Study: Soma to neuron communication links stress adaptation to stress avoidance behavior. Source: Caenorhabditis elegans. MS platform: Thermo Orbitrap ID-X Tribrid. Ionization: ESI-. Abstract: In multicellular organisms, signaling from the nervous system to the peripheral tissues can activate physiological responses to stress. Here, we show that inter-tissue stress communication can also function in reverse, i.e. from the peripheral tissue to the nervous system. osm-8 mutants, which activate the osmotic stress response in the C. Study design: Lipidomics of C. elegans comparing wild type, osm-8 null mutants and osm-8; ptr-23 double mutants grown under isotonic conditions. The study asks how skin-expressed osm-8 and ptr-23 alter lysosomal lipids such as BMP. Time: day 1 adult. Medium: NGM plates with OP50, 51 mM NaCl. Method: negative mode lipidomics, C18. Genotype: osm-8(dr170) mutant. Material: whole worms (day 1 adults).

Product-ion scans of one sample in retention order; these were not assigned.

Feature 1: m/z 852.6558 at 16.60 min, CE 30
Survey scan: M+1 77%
(113.012; 9999) | (128.035; 3684) | (174.807; 1540) | (428.038; 1473) | (483.332; 1747) | (802.648; 2961)

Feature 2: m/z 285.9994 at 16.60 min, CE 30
(59.014; 9999) | (207.859; 1975)

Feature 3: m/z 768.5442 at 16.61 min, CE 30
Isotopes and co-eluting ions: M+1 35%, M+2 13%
(97.066; 272) | (100.933; 3628) | (101.025; 288) | (134.984; 201) | (158.975; 3010) | (159.067; 214) | (305.249; 759) | (306.253; 404) | (307.264; 9999) | (308.269; 704) |
(460.322; 402) | (478.330; 817)

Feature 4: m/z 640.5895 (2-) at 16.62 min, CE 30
(241.217; 226) | (253.217; 365) | (270.244; 151) | (302.270; 124) | (309.316; 228) | (337.313; 95) | (354.338; 410) | (355.322; 1561) | (356.327; 137) | (380.355; 130) |
(398.364; 1041) | (399.369; 148) | (410.364; 790) | (411.368; 96) | (543.056; 53) | (574.558; 52) | (604.567; 128) | (608.565; 91) | (610.571; 72) | (622.577; 194) |
(640.589; 9999)

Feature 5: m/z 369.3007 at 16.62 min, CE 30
(51.433; 2739) | (59.014; 5068) | (67.975; 2634) | (77.462; 3332) | (88.410; 3054) | (142.481; 2695) | (263.334; 2932) | (369.297; 9999)

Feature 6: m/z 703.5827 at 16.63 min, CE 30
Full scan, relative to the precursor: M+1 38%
(255.233; 9999) | (256.237; 2988) | (426.710; 1465) | (643.595; 4206)

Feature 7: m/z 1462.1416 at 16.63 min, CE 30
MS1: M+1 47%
(281.250; 9999) | (282.254; 7753) | (445.808; 2785) | (729.569; 3840) | (1238.234; 3540)

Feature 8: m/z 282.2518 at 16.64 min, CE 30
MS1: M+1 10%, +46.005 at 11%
(69.364; 754) | (87.037; 671) | (270.166; 676) | (282.252; 9999)

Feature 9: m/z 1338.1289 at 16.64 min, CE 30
(222.880; 1350) | (238.832; 1119) | (281.248; 9999) | (431.219; 1421) | (596.502; 1161) | (688.271; 1355) | (702.311; 1230) | (728.565; 2871)

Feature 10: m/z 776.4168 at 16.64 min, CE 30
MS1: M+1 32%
(87.084; 9999) | (112.120; 8188) | (229.041; 9516) | (431.654; 9433) | (476.421; 9389) | (494.954; 8612)

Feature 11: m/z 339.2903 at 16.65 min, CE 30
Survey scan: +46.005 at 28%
(59.014; 1083) | (339.290; 9999)

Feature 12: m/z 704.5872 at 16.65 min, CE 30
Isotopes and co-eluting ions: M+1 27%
(100.905; 1953) | (210.980; 1872) | (241.218; 2193) | (255.232; 9999) | (256.237; 2270) | (269.249; 3330) | (506.703; 1698) | (520.735; 1631)
